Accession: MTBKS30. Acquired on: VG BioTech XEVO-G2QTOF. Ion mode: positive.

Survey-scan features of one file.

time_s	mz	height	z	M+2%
205	195.027	1.3e2	-	-
205	130.049	1.3e2	-	-
206	147.040	2.8e2	-	-
206	517.134	2.6e2	-	-
207	323.125	3.8e2	-	-
207	517.145	1.7e2	-	-
208	123.081	4.8e2	-	-
208	430.229	4.5e2	-	-
208	151.075	3.1e2	-	-
208	175.078	2.6e2	-	-
209	165.126	3.8e2	-	-
209	137.096	3.0e2	-	-
209	165.131	2.9e2	-	-
209	389.215	2.1e2	-	-
209	955.281	1.9e2	-	-
209	165.088	1.6e2	-	-
209	107.085	1.4e2	-	-
209	871.214	1.3e2	-	-
211	130.966	3.6e2	-	-
212	451.123	3.4e2	-	-
212	133.100	2.0e2	-	-
212	199.129	1.6e2	-	-
212	871.244	1.6e2	-	-
213	129.018	2.2e2	-	-
213	182.988	1.9e2	-	-
213	484.201	1.8e2	-	-
213	202.951	1.4e2	-	-
214	470.158	4.1e2	-	-
214	322.151	2.5e2	-	-
214	427.177	2.0e2	-	-
214	89.508	1.8e2	-	-
214	205.125	1.8e2	-	-
214	227.129	1.8e2	-	-
214	130.963	2.4e2	-	-
214	437.105	1.9e2	-	-
214	112.019	1.3e2	-	-
215	186.957	3.6e2	-	-
215	128.950	2.7e2	-	-
215	137.059	2.4e2	-	-
215	113.964	1.6e2	-	-
215	223.131	1.5e2	-	-
215	710.196	1.4e2	-	-
215	181.125	1.4e2	-	-
215	209.120	2.5e2	-	-
215	625.183	2.1e2	-	-
215	571.189	2.1e2	-	-
215	480.173	1.8e2	-	-
215	400.224	1.8e2	-	-
215	85.029	1.6e2	-	-
215	373.136	1.3e2	-	-
215	223.136	1.2e2	-	-
216	158.003	3.2e2	-	-
216	182.985	2.4e2	-	-
216	193.125	2.1e2	-	-
216	141.959	2.0e2	-	-
216	165.091	1.6e2	-	-
216	369.120	1.3e2	-	-
216	325.144	2.6e2	-	-
216	425.160	2.5e2	-	-
216	709.205	2.4e2	-	-
216	804.219	1.6e2	-	-
216	163.076	1.5e2	-	-
216	665.252	3.6e2	-	-
216	111.020	3.3e2	-	-
216	665.227	2.6e2	-	-
216	265.100	1.8e2	-	-
216	606.271	1.8e2	-	-
216	235.095	1.5e2	-	-
217	368.177	3.1e2	-	-
217	155.105	2.3e2	-	-
217	419.166	1.4e2	-	-
217	169.977	2.4e2	-	-
217	179.031	1.9e2	-	-
217	183.103	1.8e2	-	-
217	199.988	1.8e2	-	-
219	666.239	3.0e2	-	-
219	409.133	2.4e2	-	-
219	353.088	2.0e2	-	-
219	375.067	2.4e2	-	-
220	648.219	2.2e2	-	-
220	709.216	2.0e2	-	-
220	478.607	1.8e2	-	-
220	130.009	1.3e2	-	-
220	534.198	3.7e2	-	-
220	493.585	3.1e2	-	-
220	535.213	1.7e2	-	-
221	455.130	3.2e2	-	-
221	112.018	1.8e2	-	-
221	368.184	1.8e2	-	-
221	734.324	1.7e2	-	-
221	484.195	1.7e2	-	-
221	648.193	1.6e2	-	-
221	852.305	1.6e2	1	-
221	636.252	4.1e2	1	-
221	414.174	2.5e2	-	-
221	183.140	1.8e2	-	-
222	709.197	2.4e2	-	-
222	111.017	2.1e2	-	-
222	463.086	1.8e2	-	-
222	163.111	1.6e2	-	-
223	189.127	3.6e2	-	-
223	128.106	3.1e2	-	-
223	625.182	2.2e2	-	-
224	935.231	3.0e2	-	-
224	235.179	2.8e2	-	-
224	233.117	2.7e2	-	-
224	175.058	2.6e2	-	-
224	182.989	1.4e2	-	-
224	527.619	2.7e2	-	-
224	425.152	2.6e2	-	-
224	171.020	2.6e2	-	-
224	169.125	2.2e2	-	-
224	158.006	2.2e2	-	-
225	518.133	2.9e2	-	-
225	436.098	1.6e2	-	-
225	191.106	1.5e2	-	-
225	211.131	1.3e2	-	-
225	129.054	1.3e2	-	-
226	401.155	3.2e2	-	-
226	191.143	3.0e2	-	-
226	836.288	1.8e2	-	-
226	265.105	1.7e2	-	-
226	549.155	1.4e2	-	-
228	295.103	3.2e2	-	-
228	448.099	2.8e2	-	-
228	164.042	2.8e2	-	-
228	435.152	2.4e2	-	-
228	366.137	1.8e2	-	-
228	175.061	1.4e2	-	-
228	433.160	3.4e2	-	-
228	171.995	1.5e2	-	-
229	572.278	2.4e2	-	-
229	837.290	1.8e2	-	-
230	153.126	1.6e2	-	-
230	148.060	1.4e2	-	-
231	325.072	3.8e2	-	-
231	135.116	2.6e2	-	-
231	609.160	1.6e2	-	-
231	652.239	1.4e2	-	-
232	932.231	4.3e2	1	-
232	186.952	2.3e2	-	-
232	371.152	2.0e2	-	-
232	484.137	1.5e2	-	-
233	533.210	2.9e2	-	-
233	432.254	2.3e2	-	-
233	227.162	1.4e2	-	-
233	429.173	2.3e2	-	-
233	123.080	2.3e2	-	-
233	139.112	2.1e2	-	-
233	159.965	1.2e2	-	-
233	693.276	1.2e2	-	-
235	588.267	3.6e2	-	-
235	630.198	1.8e2	-	-
236	768.323	4.9e2	-	-
236	514.146	4.1e2	-	-
236	484.202	2.3e2	-	-
236	627.168	2.1e2	-	-
236	130.048	1.8e2	-	-
237	533.277	4.7e2	-	-
237	613.181	4.3e2	-	-
237	535.140	3.9e2	-	-
237	342.218	1.3e2	-	-
238	223.135	3.2e2	-	-
238	535.148	2.8e2	-	-
238	107.069	2.3e2	-	-
238	112.017	2.0e2	-	-
238	549.263	1.5e2	-	-
238	486.235	1.5e2	-	-
238	148.057	1.3e2	-	-
238	369.127	1.3e2	-	-
238	489.171	3.8e2	-	-
238	128.949	3.2e2	-	-
238	183.100	3.1e2	-	-
238	169.978	2.5e2	-	-
238	835.280	2.1e2	-	-
238	688.268	1.3e2	-	-
238	211.135	1.3e2	-	-
239	650.231	4.6e2	-	-
239	330.131	3.9e2	-	-
239	633.211	3.9e2	-	-
239	128.951	2.8e2	-	-
239	173.133	2.3e2	-	-
239	503.188	2.2e2	-	-
239	649.200	1.9e2	-	-
239	163.110	1.8e2	-	-
239	165.090	1.4e2	-	-
239	237.145	1.4e2	-	-
239	251.162	1.2e2	-	-
240	289.164	4.2e2	-	-
240	130.966	4.1e2	-	-
240	544.161	3.8e2	-	-
240	322.146	2.0e2	-	-
240	917.235	2.0e2	-	-
240	417.150	1.8e2	-	-
240	202.952	1.4e2	-	-
240	638.258	1.3e2	-	-
240	158.004	3.6e2	-	-
240	235.131	3.4e2	-	-
240	417.155	2.9e2	-	-
240	571.210	2.5e2	-	-
